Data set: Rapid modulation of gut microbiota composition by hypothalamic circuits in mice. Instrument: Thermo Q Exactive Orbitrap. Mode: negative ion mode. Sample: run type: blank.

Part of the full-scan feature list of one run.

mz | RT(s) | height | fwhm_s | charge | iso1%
199.8504 | 1056 | 2.7e4 | 26 | - | -
213.9113 | 1059 | 8.8e4 | 190 | - | -
201.9067 | 1059 | 3.7e4 | 39 | - | -
112.9912 | 1062 | 1.1e5 | 26 | - | -
145.9963 | 1062 | 3.9e4 | 87 | - | -
271.0044 | 1066 | 3.2e4 | 51 | - | -
159.8878 | 1069 | 1.1e5 | 13 | - | -
188.9339 | 1069 | 9.6e4 | 16 | - | -
182.9225 | 1069 | 8.4e4 | 26 | - | -
102.9497 | 1069 | 7.5e4 | 52 | - | -
213.9173 | 1069 | 5.3e4 | 23 | - | -
161.8856 | 1069 | 5.1e4 | 36 | - | -
191.9326 | 1069 | 5.0e4 | 49 | - | -
163.0260 | 1069 | 3.2e4 | 36 | - | -
228.9500 | 1072 | 2.4e4 | 39 | - | -
146.9739 | 1075 | 6.3e4 | 45 | - | -
88.0128 | 1075 | 3.2e4 | 42 | - | -
163.8407 | 1075 | 3.1e4 | 26 | - | -
262.9896 | 1079 | 4.6e4 | 45 | - | -
114.0208 | 1079 | 3.9e4 | 123 | - | -
287.9502 | 1079 | 3.5e4 | 13 | - | -
159.0674 | 1079 | 3.2e4 | 29 | - | -
100.9345 | 1082 | 4.9e4 | 36 | - | -
224.9206 | 1082 | 4.7e4 | 139 | - | -
180.8411 | 1082 | 2.4e4 | 26 | - | -
98.0256 | 1085 | 1.4e5 | 1131 | - | -
91.0145 | 1085 | 1.2e5 | 61 | - | -
123.0577 | 1085 | 3.5e4 | 61 | - | -
314.9308 | 1085 | 2.9e4 | 39 | - | -
112.9827 | 1088 | 1.1e5 | 13 | - | -
135.9221 | 1088 | 3.6e4 | 77 | - | -
62.0014 | 1088 | 2.2e4 | 58 | - | -
157.0129 | 1092 | 2.0e5 | 677 | - | -
333.9382 | 1092 | 3.9e4 | 116 | - | -
126.0320 | 1092 | 2.9e4 | 36 | - | -
154.9973 | 1095 | 1.3e5 | 354 | - | -
182.9776 | 1095 | 8.2e4 | 19 | - | -
264.9342 | 1095 | 4.9e4 | 45 | - | -
196.9212 | 1095 | 3.9e4 | 45 | - | -
209.9347 | 1095 | 3.8e4 | 52 | - | -
164.0477 | 1095 | 3.2e4 | 19 | - | -
120.0580 | 1095 | 3.2e4 | 23 | - | -
289.9020 | 1095 | 2.8e4 | 32 | - | -
352.9426 | 1095 | 2.5e4 | 32 | - | -
143.0725 | 1098 | 4.3e4 | 135 | - | -
214.9540 | 1098 | 3.6e4 | 225 | - | -
262.9107 | 1098 | 3.4e4 | 32 | - | -
237.9573 | 1098 | 2.8e4 | 35 | - | -
101.0255 | 1101 | 9.1e4 | 458 | - | -
155.0474 | 1101 | 7.4e4 | 190 | - | -
228.9034 | 1101 | 3.5e4 | 100 | - | -
112.9916 | 1104 | 1.1e5 | 48 | - | -
88.0129 | 1108 | 4.7e4 | 36 | - | -
232.9341 | 1108 | 4.2e4 | 36 | - | -
145.0882 | 1108 | 3.1e4 | 29 | - | -
138.0321 | 1108 | 2.6e4 | 55 | - | -
92.9287 | 1111 | 5.1e4 | 58 | - | -
196.9475 | 1111 | 4.1e4 | 177 | - | -
201.9067 | 1111 | 3.6e4 | 48 | - | -
106.0421 | 1114 | 6.7e4 | 103 | - | -
95.0260 | 1114 | 5.5e4 | 100 | - | -
140.9818 | 1117 | 7.3e4 | 106 | - | -
173.9664 | 1117 | 5.8e4 | 116 | - | -
191.9295 | 1117 | 4.2e4 | 58 | - | -
262.9896 | 1117 | 3.5e4 | 16 | - | -
266.9152 | 1117 | 2.9e4 | 23 | - | -
238.8585 | 1117 | 2.8e4 | 39 | - | -
287.9499 | 1117 | 2.6e4 | 32 | - | -
163.8740 | 1117 | 2.4e4 | 48 | - | -
182.9976 | 1121 | 1.7e5 | 100 | - | -
166.8341 | 1121 | 3.1e4 | 55 | - | -
135.9722 | 1124 | 3.3e4 | 84 | - | -
94.0121 | 1127 | 4.9e4 | 248 | - | -
222.9843 | 1127 | 3.3e4 | 68 | - | -
112.9547 | 1127 | 2.7e4 | 29 | - | -
82.9724 | 1130 | 7.8e4 | 87 | - | -
92.0107 | 1130 | 7.0e4 | 58 | - | -
126.0210 | 1130 | 4.5e4 | 193 | - | -
163.0260 | 1130 | 3.6e4 | 26 | - | -
229.0059 | 1133 | 9.1e4 | 58 | - | -
113.0189 | 1133 | 3.6e4 | 16 | - | -
123.0213 | 1133 | 3.0e4 | 48 | - | -
90.9927 | 1137 | 1.0e5 | 48 | - | -
99.0096 | 1137 | 6.6e4 | 426 | - | -
111.0214 | 1137 | 3.9e4 | 100 | - | -
82.0301 | 1137 | 3.7e4 | 90 | - | -
102.9497 | 1140 | 4.6e4 | 68 | - | -
178.8441 | 1140 | 4.2e4 | 55 | - | -
257.9190 | 1140 | 3.5e4 | 58 | - | -
780.2302 | 1140 | 3.4e4 | 35 | - | -
335.8909 | 1143 | 3.3e4 | 58 | - | -
162.8951 | 1143 | 3.2e4 | 106 | - | -
90.9853 | 1146 | 5.3e4 | 64 | - | -
134.0009 | 1146 | 3.7e4 | 26 | - | -
143.0724 | 1146 | 3.3e4 | 45 | - | -
217.8780 | 1146 | 2.5e4 | 29 | - | -
166.9089 | 1150 | 2.7e4 | 35 | - | -
127.0526 | 1153 | 5.2e4 | 84 | - | -
411.8806 | 1153 | 3.3e4 | 22 | - | -
164.0477 | 1153 | 3.0e4 | 48 | - | -
112.0167 | 1153 | 2.9e4 | 26 | - | -
317.9219 | 1153 | 2.5e4 | 32 | - | -
127.0413 | 1156 | 4.2e4 | 106 | - | -
169.0629 | 1156 | 4.2e4 | 152 | - | -
160.8980 | 1156 | 3.0e4 | 32 | - | -
143.0473 | 1159 | 5.7e4 | 64 | - | -
191.9472 | 1159 | 4.6e4 | 97 | - | -
191.9293 | 1159 | 2.8e4 | 16 | - | -
146.9730 | 1166 | 7.8e4 | 267 | - | -
134.0371 | 1166 | 4.5e4 | 90 | - | -
196.9475 | 1166 | 3.1e4 | 132 | - | -
121.0419 | 1166 | 2.9e4 | 97 | - | -
170.8342 | 1169 | 1.6e5 | 42 | - | -
197.8528 | 1169 | 1.5e5 | 32 | - | -
316.8746 | 1169 | 3.5e4 | 135 | - | -
159.0674 | 1169 | 2.5e4 | 65 | - | -
168.8372 | 1172 | 1.1e5 | 29 | - | -
92.9286 | 1172 | 4.4e4 | 65 | - | -
201.8485 | 1172 | 3.8e4 | 23 | - | -
266.9149 | 1172 | 3.0e4 | 39 | - | -
166.8341 | 1172 | 2.7e4 | 29 | - | -
195.8559 | 1175 | 1.3e5 | 32 | - | -
199.8504 | 1175 | 9.3e4 | 23 | - | -
218.8764 | 1175 | 3.5e4 | 39 | - | -
174.8296 | 1175 | 2.7e4 | 29 | - | -
172.8311 | 1179 | 8.4e4 | 39 | - | -
128.0366 | 1179 | 3.7e4 | 23 | - | -
138.9815 | 1179 | 3.1e4 | 32 | - | -
141.9868 | 1179 | 2.7e4 | 49 | - | -
61.9751 | 1179 | 2.2e4 | 45 | - | -
122.0260 | 1182 | 1.2e5 | 577 | - | -
113.0257 | 1182 | 8.1e4 | 287 | - | -
178.8422 | 1182 | 3.4e4 | 26 | - | -
118.9938 | 1182 | 3.4e4 | 45 | - | -
238.8585 | 1182 | 2.9e4 | 84 | - | -
130.0421 | 1182 | 1.9e4 | 32 | - | -
263.9547 | 1185 | 6.5e4 | 100 | - | -
124.8923 | 1185 | 5.8e4 | 193 | - | -
282.9406 | 1185 | 5.0e4 | 71 | - | -
120.0580 | 1185 | 3.2e4 | 103 | - | -
290.9709 | 1185 | 2.7e4 | 26 | - | -
255.9218 | 1185 | 2.6e4 | 45 | - | -
125.0257 | 1188 | 3.3e4 | 55 | - | -
91.0135 | 1191 | 6.7e4 | 16 | - | -
114.9352 | 1191 | 3.4e4 | 74 | - | -
171.9480 | 1191 | 3.0e4 | 16 | - | -
125.0367 | 1191 | 2.7e4 | 42 | - | -
187.9350 | 1191 | 2.6e4 | 36 | - | -
229.0055 | 1198 | 8.5e4 | 32 | - | -
123.0577 | 1198 | 4.4e4 | 52 | - | -
191.9294 | 1198 | 3.4e4 | 49 | - | -
206.9224 | 1198 | 3.3e4 | 77 | - | -
141.8690 | 1201 | 1.3e5 | 403 | - | -
157.9718 | 1204 | 4.4e4 | 181 | - | -
302.8983 | 1204 | 2.7e4 | 32 | - | -
226.9791 | 1208 | 4.8e4 | 19 | - | -
147.9712 | 1208 | 2.7e4 | 36 | - | -
128.8792 | 1208 | 2.5e4 | 23 | - | -
183.8989 | 1211 | 4.3e4 | 132 | - | -
188.8622 | 1214 | 1.1e5 | 209 | - | -
112.9828 | 1214 | 9.9e4 | 190 | - | -
228.9499 | 1214 | 2.6e4 | 36 | - | -
128.0366 | 1217 | 3.1e4 | 32 | - | -
217.8779 | 1217 | 2.5e4 | 58 | - | -
91.0288 | 1221 | 2.2e5 | 16 | - | -
90.9935 | 1221 | 1.4e5 | 19 | - | -
135.9220 | 1221 | 4.0e4 | 97 | - | -
216.8848 | 1221 | 3.3e4 | 29 | - | -
332.9225 | 1221 | 2.4e4 | 29 | - | -
228.9991 | 1224 | 1.5e5 | 103 | - | -
222.9841 | 1224 | 4.3e4 | 42 | - | -
82.0414 | 1224 | 4.3e4 | 119 | - | -
171.9481 | 1224 | 1.8e4 | 16 | - | -
90.9825 | 1227 | 2.1e5 | 26 | - | -
112.9911 | 1227 | 1.1e5 | 122 | - | -
158.9796 | 1227 | 9.5e4 | 251 | - | -
112.0417 | 1227 | 5.8e4 | 325 | - | -
139.0049 | 1227 | 4.4e4 | 61 | - | -
212.9799 | 1227 | 4.4e4 | 219 | - | -
352.9425 | 1227 | 3.3e4 | 29 | - | -
102.9497 | 1227 | 3.1e4 | 26 | - | -
247.8924 | 1227 | 3.1e4 | 55 | - | -
240.8558 | 1227 | 2.9e4 | 42 | - | -
62.0013 | 1227 | 2.3e4 | 135 | - | -
168.8880 | 1230 | 1.2e5 | 309 | - | -
240.9025 | 1230 | 1.1e5 | 35 | - | -
160.9633 | 1230 | 6.9e4 | 125 | - | -
127.9405 | 1230 | 5.4e4 | 174 | - | -
141.9869 | 1230 | 3.1e4 | 58 | - | -
121.0056 | 1230 | 3.0e4 | 52 | - | -
122.8956 | 1233 | 1.4e5 | 299 | - | -
215.8809 | 1233 | 1.0e5 | 113 | - | -
265.8769 | 1233 | 9.3e4 | 116 | - | -
182.9802 | 1233 | 7.8e4 | 26 | - | -
140.9817 | 1233 | 6.5e4 | 55 | - | -
232.9248 | 1233 | 3.5e4 | 22 | - | -
226.9666 | 1233 | 2.7e4 | 22 | - | -
178.9213 | 1233 | 2.0e4 | 22 | - | -
171.9873 | 1237 | 1.1e5 | 225 | - | -
213.8839 | 1237 | 8.3e4 | 48 | - | -
162.8951 | 1237 | 4.5e4 | 103 | - | -
225.9269 | 1237 | 4.4e4 | 42 | - | -
145.9963 | 1237 | 4.0e4 | 42 | - | -
166.8342 | 1237 | 3.6e4 | 64 | - | -
183.0005 | 1237 | 3.1e4 | 13 | - | -
186.8649 | 1240 | 3.4e4 | 77 | - | -
257.9187 | 1240 | 3.4e4 | 55 | - | -
118.9938 | 1240 | 3.3e4 | 32 | - | -
296.8909 | 1240 | 3.3e4 | 32 | - | -
82.0301 | 1240 | 2.8e4 | 45 | - | -
166.9089 | 1243 | 4.7e4 | 74 | - | -
170.8851 | 1243 | 3.3e4 | 168 | - | -
294.8965 | 1243 | 2.7e4 | 35 | - | -
198.9370 | 1243 | 2.6e4 | 29 | - | -
159.9662 | 1243 | 2.5e4 | 22 | - | -
163.9299 | 1243 | 2.2e4 | 22 | - | -
161.8857 | 1246 | 2.6e4 | 48 | - | -
163.8407 | 1246 | 2.5e4 | 32 | - | -
194.0831 | 1250 | 2.2e4 | 29 | - | -
91.0214 | 1253 | 4.5e4 | 35 | - | -
315.8333 | 1253 | 3.7e4 | 39 | - | -
90.0284 | 1256 | 7.5e4 | 348 | - | -
394.8908 | 1256 | 3.6e4 | 29 | - | -
144.9686 | 1256 | 3.4e4 | 158 | - | -
114.0208 | 1259 | 2.4e4 | 39 | - | -
174.0029 | 1262 | 1.8e5 | 564 | - | -
91.0187 | 1262 | 8.7e4 | 19 | - | -
91.9908 | 1262 | 6.3e4 | 74 | - | -
178.8442 | 1262 | 3.7e4 | 16 | - | -
123.0577 | 1262 | 3.6e4 | 26 | - | -
216.8847 | 1262 | 2.8e4 | 26 | - | -
186.8926 | 1262 | 2.2e4 | 39 | - | -
112.9911 | 1266 | 8.9e4 | 42 | - | -
188.8956 | 1266 | 7.0e4 | 158 | - | -
335.8912 | 1266 | 2.9e4 | 58 | - | -
127.0527 | 1269 | 4.9e4 | 106 | - | -
179.9038 | 1269 | 2.3e4 | 29 | - | -
163.9300 | 1272 | 3.6e4 | 13 | - | -
238.8586 | 1275 | 3.4e4 | 129 | - | -
240.9291 | 1275 | 2.3e4 | 29 | - | -
90.9825 | 1278 | 1.5e5 | 26 | - | -
780.3803 | 1278 | 3.3e4 | 32 | - | -
204.9250 | 1282 | 6.5e4 | 96 | - | -
224.9205 | 1282 | 4.1e4 | 87 | - | -
212.9798 | 1282 | 3.9e4 | 251 | - | -
138.9816 | 1282 | 3.6e4 | 87 | - | -
201.9068 | 1282 | 3.4e4 | 84 | - | -
184.8952 | 1282 | 2.8e4 | 42 | - | -
292.9869 | 1282 | 2.8e4 | 35 | - | -
216.8842 | 1282 | 2.4e4 | 22 | - | -
61.9752 | 1282 | 2.2e4 | 58 | - | -
186.8984 | 1285 | 2.2e5 | 290 | - | -
289.9019 | 1285 | 4.0e4 | 61 | - | -
362.9732 | 1285 | 3.7e4 | 64 | - | -
191.9295 | 1285 | 3.5e4 | 132 | - | -
163.8739 | 1285 | 3.3e4 | 171 | - | -
179.9816 | 1285 | 3.2e4 | 48 | - | -
161.8436 | 1285 | 3.0e4 | 32 | - | -
157.8844 | 1285 | 2.3e4 | 23 | - | -
161.8855 | 1285 | 2.2e4 | 16 | - | -
131.0726 | 1288 | 9.1e4 | 615 | - | -
143.8662 | 1288 | 6.9e4 | 142 | - | -
190.8594 | 1288 | 6.3e4 | 216 | - | -
110.0261 | 1288 | 4.5e4 | 138 | - | -
128.8793 | 1288 | 4.2e4 | 42 | - | -
262.9107 | 1288 | 3.6e4 | 167 | - | -
247.8924 | 1288 | 3.2e4 | 19 | - | -
62.9925 | 1288 | 2.1e4 | 29 | - | -
159.9663 | 1291 | 3.7e4 | 48 | - | -
299.9308 | 1291 | 2.3e4 | 35 | - | -
142.9763 | 1294 | 1.9e4 | 16 | - | -
90.9819 | 1298 | 1.3e5 | 16 | - | -
229.0058 | 1298 | 6.6e4 | 83 | - | -
134.0010 | 1298 | 3.7e4 | 55 | - | -
84.0097 | 1298 | 3.3e4 | 35 | - | -
92.0351 | 1301 | 1.2e5 | 674 | - | -
112.9909 | 1301 | 8.0e4 | 26 | - | -
92.9287 | 1301 | 5.7e4 | 202 | - | -
343.8937 | 1301 | 5.5e4 | 74 | - | -
170.8850 | 1301 | 3.6e4 | 132 | - | -
159.0675 | 1301 | 2.9e4 | 26 | - | -
157.9717 | 1304 | 3.8e4 | 199 | - | -
88.0129 | 1304 | 3.2e4 | 22 | - | -
169.0630 | 1304 | 3.0e4 | 67 | - | -
62.0013 | 1304 | 2.1e4 | 35 | - | -
224.9998 | 1307 | 6.3e4 | 61 | - | -
181.9481 | 1307 | 6.3e4 | 148 | - | -
316.8746 | 1307 | 3.6e4 | 32 | - | -
394.8910 | 1307 | 3.0e4 | 55 | - | -
127.0162 | 1311 | 1.7e5 | 425 | - | -
159.9874 | 1311 | 7.6e4 | 203 | - | -
146.9610 | 1311 | 6.2e4 | 13 | - | -
129.0319 | 1311 | 4.8e4 | 390 | - | -
213.9172 | 1314 | 7.2e4 | 125 | - | -
128.0366 | 1314 | 3.2e4 | 55 | - | -
228.9991 | 1317 | 1.5e5 | 61 | - | -
182.9808 | 1317 | 7.0e4 | 51 | - | -
91.0213 | 1320 | 5.2e4 | 58 | - | -
102.9497 | 1320 | 4.0e4 | 80 | - | -
217.8781 | 1320 | 2.1e4 | 19 | - | -
229.0060 | 1323 | 6.7e4 | 38 | - | -
106.0421 | 1323 | 6.5e4 | 22 | - | -
146.9840 | 1323 | 5.9e4 | 390 | - | -
111.0214 | 1323 | 3.2e4 | 35 | - | -
61.9751 | 1323 | 1.8e4 | 32 | - | -
112.9909 | 1327 | 9.5e4 | 26 | - | -
95.0260 | 1327 | 4.4e4 | 29 | - | -
114.0208 | 1327 | 4.4e4 | 58 | - | -
135.9220 | 1327 | 3.5e4 | 80 | - | -
129.9375 | 1327 | 3.4e4 | 45 | - | -
126.0210 | 1327 | 3.3e4 | 77 | - | -
121.0055 | 1327 | 3.1e4 | 48 | - | -
82.0414 | 1327 | 3.0e4 | 58 | - | -
231.9438 | 1330 | 1.5e5 | 264 | - | -
182.9974 | 1330 | 1.0e5 | 129 | - | -
146.9731 | 1330 | 7.8e4 | 161 | - | -
84.9437 | 1330 | 6.9e4 | 235 | - | -
178.8442 | 1330 | 3.1e4 | 51 | - | -
161.8436 | 1330 | 2.9e4 | 19 | - | -
267.8743 | 1330 | 2.8e4 | 83 | - | -
163.8408 | 1330 | 2.8e4 | 55 | - | -
206.9223 | 1333 | 4.4e4 | 61 | - | -
194.9064 | 1333 | 4.1e4 | 119 | - | -
160.8981 | 1333 | 3.5e4 | 68 | - | -
62.0013 | 1333 | 2.0e4 | 48 | - | -
177.9534 | 1336 | 4.8e4 | 229 | - | -
183.8989 | 1336 | 4.1e4 | 93 | - | -
333.9382 | 1336 | 3.4e4 | 122 | - | -
72.9933 | 1339 | 8.9e4 | 290 | - | -
229.9697 | 1339 | 5.7e4 | 112 | - | -
187.9426 | 1339 | 3.3e4 | 39 | - | -
186.8649 | 1343 | 3.1e4 | 58 | - | -
226.9173 | 1346 | 2.6e4 | 23 | - | -
128.8793 | 1349 | 3.5e4 | 61 | - | -
259.9334 | 1349 | 3.2e4 | 52 | - | -
121.0307 | 1352 | 1.3e5 | 648 | - | -
182.9978 | 1352 | 9.1e4 | 71 | - | -
196.9476 | 1352 | 4.5e4 | 39 | - | -
132.9545 | 1352 | 3.7e4 | 52 | - | -
194.0830 | 1352 | 3.6e4 | 35 | - | -
169.0630 | 1352 | 3.1e4 | 48 | - | -
228.9047 | 1352 | 3.1e4 | 26 | - | -
84.0097 | 1352 | 2.7e4 | 16 | - | -
262.9109 | 1352 | 2.6e4 | 45 | - | -
158.8478 | 1355 | 7.5e4 | 42 | - | -
143.0724 | 1355 | 3.7e4 | 112 | - | -
138.9816 | 1355 | 3.7e4 | 106 | - | -
163.0261 | 1355 | 3.1e4 | 42 | - | -
161.8768 | 1359 | 1.7e5 | 406 | - | -
197.8529 | 1359 | 9.9e4 | 74 | - | -
273.0201 | 1359 | 5.0e4 | 55 | - | -
224.9206 | 1359 | 4.5e4 | 100 | - | -
161.8856 | 1359 | 3.3e4 | 90 | - | -
170.8343 | 1362 | 1.1e5 | 48 | - | -
91.9908 | 1362 | 7.0e4 | 58 | - | -
229.0045 | 1362 | 6.0e4 | 39 | - | -
201.9069 | 1362 | 5.1e4 | 90 | - | -
141.9869 | 1362 | 3.2e4 | 71 | - | -
162.9605 | 1362 | 2.9e4 | 42 | - | -
163.9092 | 1362 | 2.6e4 | 45 | - | -
115.0413 | 1365 | 1.4e5 | 583 | - | -
172.8312 | 1365 | 6.9e4 | 29 | - | -
242.9436 | 1365 | 5.7e4 | 93 | - | -
276.9607 | 1365 | 4.0e4 | 164 | - | -
239.9453 | 1365 | 2.8e4 | 29 | - | -
264.9342 | 1368 | 3.5e4 | 228 | - | -
168.8373 | 1372 | 8.3e4 | 48 | - | -
199.8505 | 1372 | 5.1e4 | 48 | - | -
222.9842 | 1372 | 4.0e4 | 132 | - | -
135.0312 | 1372 | 2.9e4 | 39 | - | -
115.0161 | 1375 | 5.6e4 | 558 | - | -
225.9270 | 1375 | 5.6e4 | 42 | - | -
267.8743 | 1375 | 3.8e4 | 39 | - | -
179.9817 | 1375 | 2.7e4 | 68 | - | -
316.9212 | 1378 | 5.8e4 | 61 | - | -
166.8342 | 1378 | 4.6e4 | 68 | - | -
394.8905 | 1378 | 4.2e4 | 64 | - | -
129.9375 | 1378 | 3.9e4 | 39 | - | -
196.9475 | 1378 | 2.9e4 | 32 | - | -
242.8998 | 1378 | 2.6e4 | 39 | - | -
146.9611 | 1381 | 5.8e4 | 58 | - | -
238.9319 | 1381 | 4.7e4 | 174 | - | -
209.9495 | 1384 | 5.6e4 | 103 | - | -
335.8910 | 1384 | 2.9e4 | 16 | - | -
103.0410 | 1388 | 1.3e5 | 522 | - | -
91.0338 | 1388 | 3.1e4 | 32 | - | -
121.9453 | 1391 | 2.0e5 | 651 | - | -
182.9809 | 1391 | 7.2e4 | 26 | - | -
315.8334 | 1391 | 2.8e4 | 35 | - | -
112.9829 | 1394 | 9.6e4 | 213 | - | -
103.0048 | 1394 | 4.9e4 | 80 | - | -
163.0261 | 1394 | 2.9e4 | 71 | - | -
185.8966 | 1394 | 2.5e4 | 35 | - | -
178.9213 | 1397 | 3.2e4 | 29 | - | -
162.8950 | 1397 | 2.7e4 | 45 | - | -
162.9410 | 1401 | 1.0e5 | 374 | - | -
135.9221 | 1401 | 2.7e4 | 29 | - | -
228.9991 | 1404 | 1.7e5 | 74 | - | -
95.0260 | 1404 | 4.5e4 | 51 | - | -
110.0261 | 1404 | 4.4e4 | 45 | - | -
